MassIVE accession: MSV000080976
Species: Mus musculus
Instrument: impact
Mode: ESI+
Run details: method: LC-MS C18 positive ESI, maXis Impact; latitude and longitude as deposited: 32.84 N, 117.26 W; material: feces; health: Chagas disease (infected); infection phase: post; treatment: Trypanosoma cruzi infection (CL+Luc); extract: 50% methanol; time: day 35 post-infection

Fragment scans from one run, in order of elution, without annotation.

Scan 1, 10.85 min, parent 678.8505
{665.447, 69};{621.419, 77};{563.378, 68};{505.336, 71};{491.321, 68};{460.305, 62};{447.295, 100};{438.290, 64};{433.279, 83};{431.285, 62}
{409.268, 74};{233.178, 61};{175.138, 84};{117.096, 97}

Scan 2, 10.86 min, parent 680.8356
{665.448, 61};{621.421, 74};{563.380, 59};{549.365, 56};{505.337, 71};{491.324, 69};{447.296, 96};{438.293, 51};{433.279, 74};{431.284, 63}
{409.270, 55};{389.255, 62};{175.138, 67};{117.096, 100}

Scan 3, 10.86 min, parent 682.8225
{679.462, 100};{621.422, 86};{563.380, 68};{505.337, 65};{489.325, 70};{460.305, 76};{447.295, 87};{438.292, 61};{433.281, 87};{431.283, 74}
{409.271, 80};{402.264, 62};{389.254, 77};{117.097, 66}

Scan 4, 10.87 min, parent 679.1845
{665.450, 83};{621.420, 76};{563.380, 73};{505.337, 81};{491.322, 69};{489.327, 71};{460.305, 75};{447.296, 86};{438.291, 77};{433.280, 87}
{409.271, 75};{402.263, 73};{389.253, 78};{117.096, 100}

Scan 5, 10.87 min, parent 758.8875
{755.509, 43};{737.505, 37};{725.467, 36};{679.464, 38};{621.417, 38};{563.381, 40};{548.358, 36};{505.336, 43};{447.296, 36};{175.137, 64}
{157.127, 49};{117.096, 100};{115.080, 36};{99.085, 38}

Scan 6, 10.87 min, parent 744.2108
{741.174, 48};{739.486, 45};{737.508, 47};{621.422, 47};{563.382, 43};{505.337, 45};{447.299, 60};{233.179, 57};{186.130, 45};{175.138, 86}
{157.127, 62};{117.096, 100};{115.081, 48};{99.086, 55}

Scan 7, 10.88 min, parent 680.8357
{665.447, 68};{621.419, 76};{607.403, 65};{563.378, 63};{505.337, 74};{491.321, 64};{460.303, 55};{447.296, 92};{438.291, 59};{433.280, 65}
{431.283, 57};{389.253, 69};{175.137, 58};{117.096, 100}

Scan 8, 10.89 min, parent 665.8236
{663.120, 63};{662.785, 63};{621.420, 88};{563.377, 78};{505.336, 84};{496.331, 52};{467.311, 61};{447.295, 99};{438.289, 63};{409.270, 60}
{389.254, 100};{380.247, 50};{175.138, 59};{117.095, 74}

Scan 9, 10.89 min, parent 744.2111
{740.494, 38};{737.503, 43};{681.442, 38};{679.457, 39};{621.415, 38};{563.379, 44};{505.333, 44};{447.294, 52};{233.179, 55};{175.137, 84}
{157.127, 57};{117.096, 100};{115.080, 47};{99.085, 40}

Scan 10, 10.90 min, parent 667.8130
{621.419, 80};{563.378, 66};{505.336, 71};{496.332, 52};{467.311, 70};{447.296, 100};{438.292, 64};{409.269, 78};{389.255, 83};{380.249, 44}
{371.243, 40};{186.128, 34};{175.137, 47};{117.096, 66}

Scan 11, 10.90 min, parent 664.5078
{662.786, 39};{621.419, 88};{563.378, 70};{525.355, 37};{505.336, 75};{496.333, 50};{467.312, 63};{447.295, 100};{438.291, 64};{409.268, 57}
{389.253, 88};{380.249, 57};{175.137, 49};{117.096, 57}

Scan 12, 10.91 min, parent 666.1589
{621.417, 90};{563.377, 85};{505.335, 90};{496.332, 47};{467.812, 36};{467.311, 55};{447.295, 100};{438.791, 33};{438.289, 62};{409.270, 60}
{389.254, 81};{380.247, 49};{175.136, 53};{117.095, 62}

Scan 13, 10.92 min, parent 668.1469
{621.418, 80};{563.377, 73};{525.353, 42};{505.335, 89};{496.331, 57};{467.311, 78};{447.293, 100};{438.792, 40};{438.290, 84};{409.771, 41}
{409.269, 86};{389.253, 89};{380.248, 60};{117.096, 54}

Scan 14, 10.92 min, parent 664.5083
{621.418, 94};{563.377, 82};{525.352, 41};{505.337, 100};{496.332, 54};{467.311, 71};{447.293, 98};{438.290, 67};{409.269, 74};{389.253, 83}
{380.248, 54};{186.128, 34};{175.137, 49};{117.096, 60}

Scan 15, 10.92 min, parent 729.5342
{726.491, 73};{679.460, 75};{637.414, 62};{621.418, 59};{563.379, 64};{505.333, 72};{504.330, 63};{467.311, 56};{447.294, 69};{405.246, 56}
{233.178, 56};{175.136, 85};{157.126, 64};{117.095, 100}

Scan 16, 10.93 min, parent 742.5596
{740.834, 65};{740.493, 60};{740.162, 62};{739.484, 57};{737.504, 67};{679.462, 62};{621.418, 55};{563.376, 67};{497.325, 60};{468.301, 62}
{447.293, 60};{389.253, 56};{175.137, 82};{117.095, 100}

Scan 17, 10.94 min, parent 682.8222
{679.462, 87};{665.445, 81};{621.419, 75};{505.336, 80};{489.324, 90};{460.305, 88};{447.295, 100};{438.291, 83};{433.280, 94};{431.283, 96}
{409.271, 76};{402.263, 74};{389.253, 84};{117.096, 87}

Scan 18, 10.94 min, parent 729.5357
{679.461, 59};{621.417, 57};{563.378, 52};{533.350, 49};{505.339, 67};{447.295, 65};{446.288, 56};{438.292, 48};{417.266, 49};{389.254, 55}
{233.178, 54};{175.138, 89};{117.096, 100};{99.086, 52}

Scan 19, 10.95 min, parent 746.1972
{739.486, 67};{737.504, 82};{679.462, 87};{555.365, 67};{526.344, 70};{505.335, 79};{497.320, 76};{468.305, 99};{467.310, 69};{447.295, 86}
{439.281, 86};{438.289, 69};{175.136, 74};{117.096, 100}

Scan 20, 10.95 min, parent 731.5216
{695.453, 63};{679.464, 69};{621.419, 75};{505.336, 87};{504.328, 67};{475.307, 90};{447.294, 96};{446.289, 72};{438.290, 65};{417.267, 76}
{409.270, 66};{389.254, 67};{175.137, 77};{117.096, 100}

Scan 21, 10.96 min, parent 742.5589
{740.496, 90};{737.502, 69};{679.462, 73};{621.421, 68};{563.379, 70};{526.344, 62};{505.338, 80};{497.322, 58};{468.300, 57};{447.295, 73}
{439.280, 65};{438.294, 64};{175.137, 83};{117.096, 100}

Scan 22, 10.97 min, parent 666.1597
{622.424, 31};{621.420, 89};{563.379, 81};{525.354, 34};{505.337, 89};{496.332, 49};{467.312, 55};{447.295, 100};{438.291, 66};{409.271, 57}
{389.253, 72};{380.251, 41};{175.137, 45};{117.096, 62}

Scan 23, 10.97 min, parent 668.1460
{621.421, 90};{563.378, 80};{525.353, 51};{505.337, 81};{496.333, 64};{467.312, 83};{447.295, 100};{438.793, 43};{438.291, 98};{409.270, 82}
{389.253, 82};{380.250, 61};{175.137, 39};{117.096, 53}

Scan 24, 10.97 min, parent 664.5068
{621.420, 89};{563.380, 83};{525.354, 39};{505.336, 93};{496.334, 52};{467.312, 73};{447.295, 100};{438.793, 35};{438.291, 71};{409.271, 71}
{389.254, 80};{380.249, 49};{175.137, 48};{117.096, 58}

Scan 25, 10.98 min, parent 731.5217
{695.457, 66};{679.464, 73};{621.419, 72};{563.379, 72};{505.337, 79};{504.330, 84};{475.310, 89};{467.313, 71};{447.297, 100};{446.288, 93}
{438.291, 73};{417.268, 79};{389.253, 74};{117.096, 96}

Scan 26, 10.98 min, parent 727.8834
{679.463, 61};{621.421, 53};{563.378, 61};{505.339, 71};{504.330, 58};{475.308, 72};{447.295, 77};{446.287, 66};{417.267, 55};{409.271, 54}
{233.179, 57};{175.137, 71};{157.127, 56};{117.096, 100}

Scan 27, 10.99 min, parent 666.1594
{621.420, 97};{563.377, 90};{525.354, 37};{505.336, 85};{496.333, 54};{467.813, 33};{467.311, 63};{447.295, 100};{438.291, 71};{409.271, 63}
{389.253, 72};{380.250, 47};{175.137, 45};{117.096, 58}

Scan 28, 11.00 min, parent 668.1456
{621.420, 83};{563.378, 78};{525.352, 45};{505.337, 86};{496.332, 67};{467.813, 40};{467.311, 85};{447.295, 100};{438.794, 44};{438.291, 85}
{409.270, 85};{389.254, 82};{380.248, 58};{117.096, 53}

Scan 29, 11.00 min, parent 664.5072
{621.421, 85};{563.378, 77};{525.353, 38};{505.336, 85};{496.332, 51};{467.813, 33};{467.311, 64};{447.295, 100};{438.290, 76};{409.270, 67}
{389.254, 74};{380.249, 47};{175.137, 47};{117.096, 59}

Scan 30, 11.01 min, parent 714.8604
{709.469, 65};{679.462, 72};{651.429, 60};{621.418, 75};{563.377, 64};{505.336, 78};{477.306, 69};{453.297, 67};{447.293, 80};{419.265, 62}
{389.253, 75};{175.137, 92};{157.127, 57};{117.096, 100}
